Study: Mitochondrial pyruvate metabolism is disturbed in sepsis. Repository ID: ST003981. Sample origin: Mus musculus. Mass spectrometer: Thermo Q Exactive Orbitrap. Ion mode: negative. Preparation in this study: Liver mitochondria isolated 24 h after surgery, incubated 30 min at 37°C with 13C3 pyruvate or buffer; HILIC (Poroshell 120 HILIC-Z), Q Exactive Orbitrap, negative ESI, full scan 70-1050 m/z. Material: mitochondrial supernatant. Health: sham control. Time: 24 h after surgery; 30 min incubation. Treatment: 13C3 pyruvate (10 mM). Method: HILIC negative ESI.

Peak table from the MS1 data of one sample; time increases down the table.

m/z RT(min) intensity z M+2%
139.040 13.58 3.7e5 - -
133.014 13.59 1.1e7 - -
155.002 13.59 8.3e6 - -
251.055 13.61 6.6e5 - -
240.087 13.63 4.4e5 - -
206.118 13.68 3.7e5 - -
254.960 13.68 3.6e5 - -
199.022 13.69 3.6e5 - -
210.113 13.72 8.9e5 - -
172.958 13.73 6.3e6 - -
143.071 13.73 5.7e6 1 -
191.092 13.73 1.7e6 - -
274.165 13.73 1.2e6 - -
228.196 13.73 7.9e5 - -
128.072 13.73 6.4e5 - -
173.957 13.73 6.3e5 - -
139.040 13.73 4.3e5 - -
174.955 13.73 4.2e5 - -
183.066 13.74 3.2e5 - -
271.202 13.74 5.5e5 - -
139.040 13.75 3.0e5 - -
130.944 13.80 1.1e7 1 -
155.002 13.80 8.6e6 - -
99.006 13.80 6.5e5 - -
186.973 13.81 1.6e6 - -
161.082 13.81 1.6e6 - -
154.947 13.81 1.3e6 - -
182.118 13.81 7.2e5 - -
179.035 13.81 5.7e5 - -
159.122 13.81 4.7e5 - -
139.040 13.81 3.3e5 - -
341.242 13.85 1.5e6 - -
155.002 13.88 8.2e6 - -
166.051 13.88 5.9e5 - -
214.108 13.89 9.4e5 - -
199.007 13.91 3.8e5 - -
312.144 13.93 4.4e5 - -
279.045 13.95 3.3e5 - -
252.123 13.96 9.2e5 - -
223.084 13.97 3.9e5 - -
182.082 13.98 1.2e6 - -
210.040 13.98 5.1e5 - -
139.040 13.98 3.1e5 - -
85.066 13.99 4.8e5 - -
256.118 14.00 1.0e6 - -
253.068 14.00 4.4e5 - -
263.212 14.00 3.5e5 - -
282.097 14.00 3.2e5 - -
129.019 14.04 6.5e6 - -
197.043 14.05 3.7e6 1 -
255.106 14.08 4.0e5 - -
211.028 14.08 3.4e5 - -
202.108 14.09 1.0e7 - -
214.181 14.09 7.3e6 1 -
130.023 14.09 3.4e5 - -
270.097 14.11 5.5e5 - -
254.103 14.14 3.0e6 - -
141.019 14.14 4.0e5 - -
342.246 14.14 3.2e5 - -
149.034 14.16 3.0e5 - -
101.024 14.21 1.1e7 - -
132.038 14.21 3.5e5 - -
225.113 14.22 3.3e5 - -
131.035 14.26 6.4e6 - -
130.087 14.27 6.8e5 - -
286.165 14.29 7.9e5 - -
149.009 14.30 5.9e5 - -
172.134 14.33 3.6e5 - -
188.056 14.34 4.1e6 1 -
129.092 14.35 1.1e6 - -
270.134 14.35 7.6e5 - -
98.956 14.35 3.2e5 - -
96.960 14.36 7.2e6 - -
161.045 14.36 4.4e6 1 -
216.909 14.37 3.7e5 - -
118.999 14.39 8.0e5 - -
264.963 14.39 3.2e5 - -
248.998 14.42 4.1e5 - -
155.035 14.44 3.4e5 - -
163.025 14.44 3.2e5 - -
244.939 14.45 8.5e5 - -
227.017 14.45 4.7e5 - -
200.949 14.45 3.7e5 - -
166.996 14.48 2.8e6 - -
243.050 14.48 4.5e5 - -
299.920 14.49 4.0e5 - -
242.176 14.50 5.9e5 - -
174.085 14.52 4.8e5 - -
155.035 14.56 3.7e5 - -
276.964 14.56 3.1e5 - -
201.077 14.57 1.0e6 - -
197.006 14.61 3.0e5 - -
147.030 14.62 3.2e6 - -
124.040 14.62 7.0e5 - -
141.056 14.63 2.7e6 - -
97.066 14.63 6.4e5 - -
173.009 14.63 5.6e5 - -
88.988 14.64 9.1e6 - -
131.071 14.64 1.4e6 - -
155.035 14.68 3.3e5 - -
188.913 14.70 3.7e5 - -
227.148 14.71 4.2e5 - -
191.020 14.73 5.4e5 - -
171.910 14.75 3.9e5 - -
113.061 14.76 1.3e6 - -
156.067 14.76 1.1e6 - -
226.144 14.77 3.4e6 - -
203.112 14.78 3.0e6 1 -
159.066 14.78 2.2e6 1 -
173.082 14.79 5.5e6 - -
153.056 14.79 1.4e6 - -
170.991 14.80 8.3e5 - -
284.110 14.82 6.2e5 - -
147.030 14.83 2.3e6 - -
440.049 14.83 6.4e5 - -
236.129 14.83 3.6e5 - -
145.051 14.84 4.4e6 1 -
260.149 14.84 6.5e5 - -
171.030 14.87 3.2e5 - -
216.087 14.89 3.3e5 - -
147.030 14.93 2.0e6 - -
181.045 14.93 1.4e6 - -
97.029 14.94 2.5e6 1 -
200.129 14.94 2.1e6 1 -
224.056 14.95 3.4e6 1 -
141.019 14.97 4.6e6 - -
158.893 14.97 3.9e5 - -
137.061 14.97 3.1e5 - -
71.014 14.98 9.0e5 - -
111.082 15.01 9.2e6 1 -
156.075 15.01 1.3e6 - -
186.973 15.01 1.1e6 - -
237.074 15.01 4.9e5 - -
155.002 15.04 7.3e6 - -
250.108 15.04 4.5e5 - -
113.022 15.05 1.3e6 - -
176.101 15.05 1.2e6 - -
257.102 15.05 4.4e5 - -
147.030 15.08 2.0e6 - -
205.035 15.09 1.9e6 - -
182.988 15.09 3.9e5 - -
141.019 15.10 2.6e6 - -
227.090 15.10 4.1e5 - -
209.137 15.10 3.7e5 - -
167.035 15.11 4.5e5 - -
155.002 15.12 7.1e6 - -
177.040 15.13 1.3e6 - -
180.066 15.14 5.0e5 - -
147.030 15.15 1.9e6 - -
185.009 15.16 9.3e5 - -
87.009 15.17 5.7e6 - -
244.118 15.17 3.7e5 - -
144.045 15.18 3.7e5 - -
147.030 15.24 1.7e6 - -
300.180 15.24 1.1e6 - -
140.035 15.24 6.6e5 - -
272.113 15.26 1.7e6 - -
254.139 15.27 4.0e5 - -
353.160 15.28 3.1e5 - -
229.127 15.28 3.0e5 - -
155.002 15.29 6.8e6 - -
240.160 15.29 8.0e5 - -
208.134 15.30 2.9e6 - -
244.155 15.31 6.7e5 - -
186.113 15.33 1.8e6 1 -
200.093 15.34 3.3e6 1 -
286.238 15.34 6.5e5 - -
147.030 15.36 1.6e6 - -
165.019 15.36 4.7e5 - -
284.149 15.37 3.2e5 - -
155.002 15.39 6.7e6 - -
136.077 15.44 7.2e5 - -
147.030 15.49 1.3e6 - -
125.061 15.50 3.1e6 1 -
228.123 15.50 2.6e6 - -
219.050 15.50 5.6e5 - -
156.103 15.52 5.6e6 - -
170.119 15.52 2.7e6 - -
127.076 15.52 2.0e6 - -
147.030 15.52 1.4e6 - -
185.082 15.53 7.9e5 - -
143.035 15.62 8.2e6 1 -
99.045 15.63 1.8e6 - -
273.181 15.63 4.0e5 - -
280.158 15.65 1.0e6 - -
156.103 15.67 5.4e6 - -
147.030 15.68 1.2e6 - -
239.079 15.70 3.4e5 - -
226.072 15.77 2.4e6 1 -
79.019 15.77 3.2e5 - -
121.029 15.79 4.1e6 - -
147.030 15.85 1.2e6 - -
161.009 15.85 3.9e5 - -
173.009 15.88 3.1e6 1 -
101.061 15.88 7.7e5 - -
99.082 15.90 8.6e5 - -
130.944 15.91 1.1e7 - -
122.033 15.91 3.1e5 - -
100.934 15.94 7.4e6 - -
130.944 15.99 1.1e7 - -
254.103 15.99 3.2e5 - -
100.934 16.04 7.3e6 - -
128.108 16.06 3.1e5 - -
100.934 16.09 7.6e6 - -
157.087 16.17 1.1e7 - -
131.071 16.19 1.9e6 - -
172.098 16.29 8.3e6 1 -
181.009 16.33 4.5e5 - -
246.980 16.33 3.3e5 - -
352.156 16.36 2.5e6 - -
271.202 16.36 3.9e5 - -
141.017 16.39 1.1e7 - -
100.934 16.39 7.4e6 - -
100.934 16.49 7.9e6 - -
270.134 16.49 2.9e6 1 -
147.030 16.49 1.1e6 - -
300.107 16.49 5.5e5 - -
369.274 16.54 5.0e5 - -
239.089 16.57 6.1e5 - -
139.040 16.57 3.2e5 - -
175.061 16.58 1.0e7 1 -
156.103 16.58 7.1e6 - -
111.082 16.58 6.6e6 1 -
288.180 16.58 3.6e6 1 -
198.113 16.58 1.9e6 1 -
151.040 16.58 6.8e5 - -
225.132 16.58 4.8e5 - -
353.160 16.58 3.6e5 - -
237.074 16.58 3.2e5 - -
224.129 16.63 3.5e6 - -
159.030 16.64 1.0e7 - -
100.934 16.64 8.1e6 - -
191.019 16.64 6.5e6 1 1
115.040 16.64 6.0e6 - -
147.030 16.64 1.3e6 - -
130.944 16.66 1.1e7 - -
241.105 16.72 7.6e5 - -
100.934 16.75 7.3e6 - -
125.024 16.75 9.1e5 - -
226.072 16.75 4.6e5 - -
160.106 16.77 3.7e6 1 -
258.134 16.78 2.1e6 1 -
147.030 16.80 1.1e6 - -
97.029 16.80 9.8e5 - -
260.105 16.80 4.6e5 - -
160.033 16.81 6.2e5 1 -
141.017 16.93 1.1e7 - -
129.056 17.04 1.1e7 - -
147.030 17.04 1.1e6 - -
284.113 17.12 8.5e5 - -
130.944 17.14 1.1e7 - -
129.056 17.17 1.1e7 1 -
141.017 17.23 1.1e7 - -
144.067 17.24 6.2e6 - -
145.070 17.27 4.1e5 - -
226.069 17.29 7.5e5 - -
116.072 17.29 3.2e5 - -
198.077 17.30 3.1e5 - -
368.152 17.34 3.9e5 - -
286.238 17.36 3.9e5 - -
286.128 17.42 1.2e6 - -
145.087 17.44 9.2e6 - -
170.082 17.45 7.7e6 - -
171.086 17.49 6.8e5 - -
145.087 17.52 9.8e6 - -
282.097 17.55 7.7e5 - -
147.030 17.59 9.9e5 - -
145.087 17.61 1.0e7 1 -
100.934 17.61 8.0e6 - -
143.108 17.66 3.6e6 - -
147.030 17.66 9.6e5 - -
129.056 17.70 9.7e6 - -
175.097 17.70 6.5e6 - -
159.066 17.70 1.3e6 1 -
187.097 17.71 4.2e6 1 -
286.165 17.71 2.4e6 - -
274.165 17.71 1.3e6 - -
236.092 17.72 4.8e5 - -
176.101 17.73 6.0e5 - -
165.019 17.74 1.7e6 - -
129.056 17.75 1.0e7 - -
167.035 17.75 1.2e6 - -
144.111 17.78 3.2e5 - -
138.092 17.79 3.6e5 - -
182.118 17.82 1.5e6 - -
147.030 17.82 9.7e5 - -
238.071 17.83 4.2e5 - -
287.168 17.87 3.7e5 - -
303.191 17.91 4.2e5 - -
157.051 17.92 1.4e6 - -
147.030 17.92 9.9e5 - -
130.944 17.95 1.1e7 - -
141.019 17.95 4.3e5 - -
205.035 17.95 3.9e5 - -
87.044 17.96 7.0e5 - -
145.087 17.97 4.0e6 - -
170.082 17.97 3.7e6 - -
128.108 18.00 7.8e5 - -
243.123 18.06 4.0e5 - -
155.002 18.07 5.3e6 - -
129.056 18.12 5.5e6 - -
243.171 18.30 3.3e5 - -
137.024 18.32 1.2e6 - -
147.030 18.32 1.1e6 - -
143.071 18.40 2.8e6 - -
195.150 18.40 6.2e5 - -
147.030 18.48 1.0e6 - -
130.944 18.54 1.0e7 - -
147.030 18.54 1.0e6 - -
219.087 18.55 4.2e5 - -
203.092 18.61 3.3e5 - -
228.087 18.64 5.4e5 - -
154.051 18.65 1.2e6 - -
186.113 18.69 4.1e6 - -
147.030 18.69 1.0e6 - -
231.087 18.69 4.8e5 - -
230.139 18.72 6.9e5 - -
155.002 18.78 5.9e6 - -
187.117 18.78 4.0e5 - -
147.030 18.80 1.3e6 - -
282.170 18.81 3.3e5 - -
147.030 18.85 9.6e5 - -
273.181 18.89 3.8e5 - -
147.030 18.91 1.2e6 - -
212.092 18.92 1.1e6 - -
155.002 19.00 5.8e6 - -
225.160 19.00 4.5e5 - -
260.186 19.02 3.4e5 - -
178.087 19.07 1.4e6 - -
147.030 19.16 1.1e6 - -
296.185 19.21 6.1e5 - -
130.944 19.27 1.1e7 - -
239.089 19.29 3.2e5 - -
260.149 19.31 1.2e6 - -
147.030 19.34 1.3e6 - -
99.082 19.34 1.3e6 - -
285.181 19.34 5.3e5 - -
172.070 19.34 4.4e5 - -
169.062 19.39 9.4e5 - -
171.066 19.40 5.8e6 - -
221.139 19.43 3.5e5 - -
239.139 19.44 1.2e6 - -
147.030 19.44 1.2e6 - -
272.186 19.44 3.4e5 - -
282.133 19.45 5.8e5 - -
163.040 19.49 6.7e5 - -
147.030 19.53 1.2e6 - -
172.098 19.54 4.7e6 - -
240.087 19.54 6.8e5 - -
286.238 19.61 8.3e5 1 -
173.101 19.63 4.1e5 - -
187.097 19.69 5.7e6 1 -
203.128 19.69 6.7e5 - -
199.097 19.69 5.3e5 - -
222.149 19.74 5.6e5 - -
147.030 19.78 1.3e6 - -
135.045 19.81 5.3e6 1 -
195.100 19.81 7.9e5 - -
180.066 19.81 3.7e5 - -
97.066 19.85 4.1e5 - -
250.108 19.90 4.6e6 1 -
147.030 19.90 1.4e6 - -
252.087 19.93 4.4e5 - -
185.129 19.96 4.2e5 - -
187.117 19.97 4.1e5 - -
171.103 20.00 5.1e6 1 -
186.113 20.00 4.3e6 - -
147.030 20.00 1.3e6 - -
215.111 20.03 3.0e5 - -
100.077 20.06 5.4e5 - -
353.160 20.11 3.2e5 - -
214.108 20.16 2.7e6 - -
169.087 20.16 1.6e6 - -
147.041 20.16 1.4e6 - -
125.097 20.16 9.2e5 - -
399.321 20.21 3.4e5 - -
154.124 20.23 1.1e6 - -
353.160 20.27 3.1e5 - -
290.196 20.29 3.2e5 - -
256.227 20.30 9.0e5 - -
201.132 20.36 5.2e5 - -
224.165 20.38 3.1e5 - -
246.170 20.38 3.1e5 - -
200.129 20.39 4.9e6 - -
189.077 20.39 6.3e5 - -
353.160 20.39 3.5e5 - -
147.030 20.53 1.2e6 - -
227.176 20.54 3.9e5 - -
182.118 20.60 5.8e6 - -
298.201 20.60 5.1e5 - -
183.122 20.65 8.1e5 - -
182.118 20.68 6.8e6 - -
147.030 20.68 1.4e6 - -
272.113 20.68 1.3e6 - -
295.201 20.72 9.2e5 - -
241.105 20.76 1.8e6 - -
219.102 20.79 3.6e5 - -
168.103 20.81 8.9e5 - -
319.211 20.81 3.6e5 - -
369.175 20.82 3.8e5 - -
